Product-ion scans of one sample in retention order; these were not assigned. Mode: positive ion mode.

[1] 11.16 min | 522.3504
[112.1084, 46%]
[136.0172, 54%]
[138.0434, 43%]
[180.9585, 42%]
[270.3156, 100%]
[285.0418, 55%]
[298.3494, 92%]
[333.1941, 41%]
[341.2234, 51%]
[344.9661, 72%]
[388.1723, 43%]
[451.2342, 44%]
[520.2758, 43%]

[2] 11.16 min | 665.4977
[225.0376, 3%]
[248.0435, 3%]
[283.2530, 4%]
[296.2278, 3%]
[311.2812, 3%]
[353.2232, 9%]
[353.2567, 4%]
[409.2500, 5%]
[521.2125, 4%]
[662.5471, 5%]
[663.4327, 5%]
[663.4731, 5%]
[663.5364, 3%]
[665.4969, 100%]

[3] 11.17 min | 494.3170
[116.0745, 5%]
[253.0429, 30%]
[254.0572, 5%]
[309.1042, 54%]
[310.1119, 13%]
[311.1133, 6%]
[327.1172, 9%]
[359.2424, 6%]
[363.1689, 6%]
[365.1669, 100%]
[366.1755, 14%]
[421.2243, 16%]
[491.2607, 5%]
[492.2476, 6%]

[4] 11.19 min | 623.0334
[287.9475, 10%]
[290.9239, 22%]
[329.9603, 11%]
[331.9498, 25%]
[393.9705, 33%]
[413.9771, 15%]
[415.9735, 15%]
[455.9842, 21%]
[475.9911, 25%]
[477.9847, 49%]
[540.0012, 100%]
[541.0027, 28%]
[558.0153, 46%]
[623.0325, 95%]

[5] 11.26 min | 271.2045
[97.0681, 8%]
[138.0980, 13%]
[140.1084, 10%]
[167.1204, 8%]
[168.1043, 29%]
[169.0866, 17%]
[207.1524, 11%]
[210.1129, 7%]
[212.1234, 10%]
[224.1298, 8%]
[225.1599, 100%]
[226.1424, 24%]
[227.1580, 10%]
[271.2016, 11%]

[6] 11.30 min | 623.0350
[289.9449, 10%]
[331.9504, 23%]
[393.9661, 21%]
[411.9753, 10%]
[413.9790, 11%]
[415.9724, 16%]
[455.9868, 17%]
[457.9755, 12%]
[475.9950, 20%]
[477.9868, 46%]
[540.0095, 84%]
[541.0068, 11%]
[558.0153, 58%]
[623.0290, 100%]

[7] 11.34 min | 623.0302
[123.9971, 9%]
[247.9335, 9%]
[289.9420, 11%]
[290.0072, 10%]
[351.9620, 8%]
[393.9713, 20%]
[413.9763, 8%]
[415.9711, 14%]
[455.9875, 13%]
[475.9919, 14%]
[477.9945, 39%]
[540.0064, 75%]
[558.0173, 27%]
[623.0311, 100%]

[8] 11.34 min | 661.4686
[155.1118, 5%]
[173.1165, 8%]
[195.0954, 6%]
[227.1996, 6%]
[247.0856, 4%]
[342.1778, 4%]
[405.2234, 12%]
[467.3797, 9%]
[468.3682, 5%]
[489.3533, 23%]
[490.3593, 8%]
[658.3777, 5%]
[659.3984, 7%]
[661.4633, 100%]

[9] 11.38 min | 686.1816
[223.0641, 59%]
[224.0642, 20%]
[225.0446, 39%]
[285.0073, 18%]
[297.0803, 15%]
[299.0604, 100%]
[300.0614, 25%]
[301.0629, 14%]
[355.0692, 69%]
[356.0702, 23%]
[357.0664, 10%]
[359.0276, 18%]
[371.1006, 14%]
[429.0863, 14%]

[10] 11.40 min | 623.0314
[311.9465, 14%]
[351.9718, 14%]
[373.9667, 11%]
[393.9727, 27%]
[413.9771, 15%]
[415.9718, 11%]
[455.9839, 18%]
[475.9985, 31%]
[477.9929, 27%]
[540.0070, 100%]
[558.0191, 23%]
[621.3309, 13%]
[621.4086, 12%]
[623.0321, 86%]

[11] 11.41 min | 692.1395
[223.0644, 21%]
[224.0635, 17%]
[225.0618, 24%]
[227.0404, 9%]
[285.0088, 10%]
[299.0619, 18%]
[300.0637, 22%]
[301.0584, 26%]
[355.0774, 11%]
[356.0626, 10%]
[357.0727, 16%]
[361.0212, 9%]
[376.0736, 9%]
[692.1388, 100%]

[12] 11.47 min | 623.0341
[125.9938, 19%]
[223.0622, 19%]
[299.0602, 27%]
[331.9444, 22%]
[351.9550, 17%]
[355.0719, 35%]
[371.0992, 19%]
[393.9667, 17%]
[455.9831, 19%]
[475.9925, 29%]
[477.9906, 34%]
[540.0060, 97%]
[558.0168, 46%]
[623.0308, 100%]

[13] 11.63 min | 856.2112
[223.0621, 21%]
[299.0624, 31%]
[300.0648, 25%]
[301.0587, 20%]
[355.0692, 51%]
[356.0696, 43%]
[357.0672, 74%]
[358.0698, 26%]
[359.0282, 28%]
[360.0248, 26%]
[361.0269, 25%]
[371.0996, 17%]
[373.0981, 30%]
[856.2098, 100%]

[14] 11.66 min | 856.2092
[223.0633, 16%]
[285.0098, 15%]
[299.0627, 28%]
[300.0632, 21%]
[301.0585, 21%]
[355.0693, 53%]
[356.0690, 48%]
[357.0678, 58%]
[358.0683, 23%]
[359.0270, 26%]
[360.0277, 20%]
[361.0264, 23%]
[373.0982, 20%]
[856.2093, 100%]

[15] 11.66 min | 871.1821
[139.1109, 3%]
[194.1096, 3%]
[225.0438, 4%]
[233.1824, 3%]
[259.2021, 3%]
[355.0618, 3%]
[399.0193, 3%]
[778.4064, 4%]
[869.5573, 3%]
[871.1791, 100%]

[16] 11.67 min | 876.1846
[359.0556, 29%]
[360.0546, 11%]
[433.0771, 26%]
[467.0965, 29%]
[468.1029, 18%]
[541.1164, 100%]
[542.1219, 35%]
[543.1172, 23%]
[544.1175, 12%]
[616.1296, 16%]
[872.1623, 21%]
[873.1812, 79%]
[874.1826, 62%]
[876.1891, 23%]

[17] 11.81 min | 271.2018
[140.1087, 14%]
[167.1184, 10%]
[168.1043, 34%]
[169.0843, 21%]
[207.1517, 16%]
[212.1262, 12%]
[224.1304, 27%]
[225.1280, 10%]
[225.1585, 100%]
[226.1462, 71%]
[227.1497, 13%]
[230.1367, 12%]
[254.2443, 11%]
[271.1978, 10%]

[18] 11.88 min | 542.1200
[167.0587, 9%]
[168.0574, 8%]
[169.0533, 6%]
[241.0928, 4%]
[299.0614, 9%]
[300.0648, 10%]
[301.0596, 26%]
[302.0577, 16%]
[303.0569, 7%]
[346.9742, 6%]
[347.9748, 5%]
[418.0351, 6%]
[514.5152, 4%]
[542.1235, 100%]

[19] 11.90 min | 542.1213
[167.0555, 8%]
[169.0520, 4%]
[281.0521, 4%]
[284.0480, 3%]
[299.0629, 6%]
[300.0603, 15%]
[301.0593, 23%]
[302.0599, 12%]
[303.0536, 9%]
[347.9694, 3%]
[348.9739, 5%]
[418.0403, 5%]
[419.0341, 3%]
[542.1223, 100%]

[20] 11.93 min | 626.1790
[167.0543, 23%]
[237.0816, 25%]
[239.0881, 28%]
[240.0927, 11%]
[285.0106, 24%]
[299.0587, 65%]
[300.0637, 10%]
[344.9801, 13%]
[355.0677, 100%]
[356.0710, 41%]
[372.0667, 12%]
[418.9916, 16%]
[623.0311, 17%]
[624.0394, 10%]

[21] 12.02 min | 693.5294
[223.1655, 5%]
[239.2447, 6%]
[265.0957, 5%]
[312.2278, 5%]
[313.2146, 6%]
[313.2791, 6%]
[407.2014, 5%]
[409.2532, 5%]
[674.5031, 7%]
[690.5639, 7%]
[691.4550, 13%]
[691.5181, 9%]
[693.5247, 100%]

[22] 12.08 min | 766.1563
[223.0700, 36%]
[224.0628, 26%]
[225.0515, 41%]
[226.0730, 17%]
[299.0623, 52%]
[300.0617, 27%]
[301.0598, 57%]
[305.0288, 18%]
[355.0709, 34%]
[356.0697, 44%]
[357.0706, 41%]
[358.0670, 21%]
[361.0325, 25%]
[766.1567, 100%]

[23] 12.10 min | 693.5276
[135.0061, 5%]
[225.0029, 5%]
[286.0114, 7%]
[311.2967, 6%]
[312.3029, 7%]
[353.2261, 12%]
[354.2265, 5%]
[425.0038, 5%]
[517.3975, 8%]
[603.5048, 5%]
[691.4218, 6%]
[691.4606, 15%]
[691.5094, 5%]
[693.5289, 100%]

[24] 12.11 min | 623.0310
[223.0504, 13%]
[290.9305, 24%]
[329.9671, 12%]
[331.9477, 13%]
[351.9555, 16%]
[352.9373, 16%]
[393.9646, 33%]
[455.9844, 23%]
[475.9940, 18%]
[477.9907, 50%]
[540.0024, 100%]
[541.0040, 15%]
[558.0087, 26%]
[623.0258, 97%]

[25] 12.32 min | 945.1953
[355.0671, 7%]
[459.1919, 6%]
[801.3453, 6%]
[945.1968, 100%]

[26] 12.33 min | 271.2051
[96.0873, 6%]
[98.0431, 6%]
[112.0769, 13%]
[141.0896, 6%]
[167.1152, 21%]
[168.1011, 45%]
[169.0867, 13%]
[197.1290, 6%]
[207.1500, 19%]
[212.1052, 5%]
[224.1227, 14%]
[225.1257, 11%]
[225.1581, 100%]
[226.1437, 45%]

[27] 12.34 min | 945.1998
[228.9823, 5%]
[360.0257, 4%]
[538.3326, 5%]
[746.2676, 5%]
[945.2003, 100%]

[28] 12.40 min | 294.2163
[125.0714, 38%]
[137.0733, 26%]
[154.0206, 7%]
[162.0886, 10%]
[221.1647, 24%]
[222.1693, 6%]
[237.1174, 11%]
[240.0003, 7%]
[247.1443, 35%]
[248.1430, 10%]
[249.1565, 100%]
[250.1609, 14%]
[292.2059, 9%]
[294.2169, 50%]

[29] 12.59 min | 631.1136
[277.0379, 3%]
[285.0100, 3%]
[342.3188, 3%]
[628.2673, 4%]
[631.1149, 100%]

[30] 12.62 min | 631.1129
[131.0005, 1%]
[154.0769, 2%]
[207.0062, 2%]
[225.0450, 2%]
[281.0283, 2%]
[283.1091, 2%]
[302.2050, 1%]
[355.2809, 1%]
[474.3160, 2%]
[592.3144, 1%]
[629.5554, 2%]
[631.1112, 100%]

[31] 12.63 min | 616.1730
[167.0553, 49%]
[239.0942, 61%]
[240.0960, 38%]
[241.0927, 59%]
[285.0097, 32%]
[287.0078, 54%]
[299.0597, 33%]
[300.0611, 33%]
[301.0602, 57%]
[302.0590, 31%]
[356.0694, 55%]
[357.0674, 100%]
[358.0692, 75%]
[359.0637, 44%]

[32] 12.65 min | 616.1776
[167.0561, 44%]
[239.0953, 46%]
[240.0970, 35%]
[241.0921, 46%]
[285.0105, 29%]
[287.0068, 49%]
[299.0602, 34%]
[300.0615, 34%]
[301.0588, 64%]
[302.0604, 30%]
[356.0695, 45%]
[357.0662, 100%]
[358.0684, 64%]
[359.0646, 38%]

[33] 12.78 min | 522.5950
[233.0665, 4%]
[235.0905, 3%]
[241.1127, 3%]
[269.2453, 3%]
[277.0152, 3%]
[291.0776, 4%]
[298.3521, 3%]
[307.1299, 3%]
[339.0479, 3%]
[353.1260, 3%]
[425.2749, 3%]
[439.8060, 3%]
[522.5975, 100%]

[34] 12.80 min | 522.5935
[103.0162, 3%]
[161.0630, 3%]
[163.0618, 4%]
[219.1062, 3%]
[256.9835, 3%]
[270.3122, 5%]
[271.3150, 4%]
[298.3405, 10%]
[299.3493, 6%]
[401.1961, 3%]
[520.2720, 5%]
[522.5983, 100%]

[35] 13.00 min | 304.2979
[123.1135, 3%]
[192.1130, 5%]
[196.9747, 3%]
[260.2007, 3%]
[261.1658, 7%]
[266.9860, 3%]
[268.3103, 4%]
[284.2179, 3%]
[304.2997, 100%]

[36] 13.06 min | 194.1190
[105.0707, 18%]
[107.0520, 74%]
[107.0836, 5%]
[110.0875, 5%]
[118.0429, 5%]
[133.0663, 14%]
[135.0459, 100%]
[136.0465, 17%]
[136.0850, 11%]
[137.1040, 6%]
[150.1025, 7%]
[175.0917, 5%]
[192.1106, 7%]
[194.1179, 17%]

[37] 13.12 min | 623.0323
[291.9370, 6%]
[331.9523, 12%]
[351.9607, 10%]
[393.9692, 20%]
[413.9760, 14%]
[415.9700, 14%]
[455.9866, 24%]
[457.9832, 7%]
[475.9937, 21%]
[477.9890, 43%]
[540.0055, 100%]
[541.0082, 11%]
[558.0163, 32%]
[623.0304, 99%]

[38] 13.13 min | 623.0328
[289.9438, 7%]
[331.9526, 12%]
[351.9585, 10%]
[393.9695, 27%]
[413.9747, 16%]
[415.9720, 12%]
[455.9876, 21%]
[457.9832, 9%]
[475.9945, 25%]
[477.9889, 39%]
[540.0067, 100%]
[541.0060, 11%]
[558.0172, 31%]
[623.0316, 97%]

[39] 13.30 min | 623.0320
[289.9433, 6%]
[331.9536, 13%]
[351.9601, 8%]
[393.9699, 20%]
[413.9786, 13%]
[415.9715, 13%]
[455.9856, 20%]
[475.9936, 23%]
[477.9896, 37%]
[478.9910, 6%]
[540.0063, 100%]
[541.0104, 10%]
[558.0161, 28%]
[623.0323, 87%]

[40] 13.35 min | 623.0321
[289.9431, 7%]
[331.9534, 10%]
[351.9588, 9%]
[393.9699, 21%]
[413.9750, 14%]
[415.9724, 15%]
[455.9857, 18%]
[457.9817, 7%]
[475.9922, 18%]
[477.9889, 38%]
[540.0059, 100%]
[541.0080, 13%]
[558.0146, 36%]
[623.0310, 99%]

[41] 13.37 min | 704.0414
[307.9050, 9%]
[337.3264, 5%]
[343.8594, 5%]
[462.3415, 5%]
[488.9918, 5%]
[536.9910, 5%]
[547.8546, 6%]
[551.3914, 5%]
[561.7325, 5%]
[580.2349, 8%]
[602.0129, 9%]
[622.0277, 16%]
[644.0103, 100%]
[645.0192, 15%]

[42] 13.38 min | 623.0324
[289.9415, 8%]
[331.9526, 13%]
[351.9608, 9%]
[393.9703, 24%]
[413.9770, 14%]
[415.9713, 14%]
[455.9857, 21%]
[457.9832, 7%]
[475.9923, 26%]
[477.9883, 43%]
[540.0061, 100%]
[541.0090, 13%]
[558.0165, 36%]
[623.0323, 98%]

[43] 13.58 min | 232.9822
[132.9606, 7%]
[148.9356, 9%]
[148.9934, 7%]
[151.9752, 11%]
[166.9481, 32%]
[176.9436, 7%]
[184.9570, 38%]
[192.9833, 6%]
[194.9423, 15%]
[202.9673, 100%]
[203.9400, 9%]
[204.9437, 19%]
[212.9529, 35%]
[226.9665, 7%]

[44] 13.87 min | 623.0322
[289.9419, 7%]
[331.9537, 12%]
[351.9586, 8%]
[393.9696, 21%]
[413.9752, 14%]
[415.9711, 15%]
[455.9857, 20%]
[457.9822, 6%]
[475.9942, 20%]
[477.9888, 40%]
[540.0059, 100%]
[541.0079, 11%]
[558.0165, 34%]
[623.0312, 94%]

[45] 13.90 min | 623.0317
[289.9416, 8%]
[331.9533, 11%]
[351.9602, 9%]
[393.9698, 22%]
[413.9761, 15%]
[415.9714, 15%]
[455.9861, 19%]
[457.9836, 7%]
[475.9912, 23%]
[477.9890, 42%]
[540.0052, 100%]
[541.0091, 12%]
[558.0162, 33%]
[623.0313, 100%]

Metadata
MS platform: maXis
This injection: method: C18 reversed phase, ESI positive, maXis Q-TOF; run type: blank
Study: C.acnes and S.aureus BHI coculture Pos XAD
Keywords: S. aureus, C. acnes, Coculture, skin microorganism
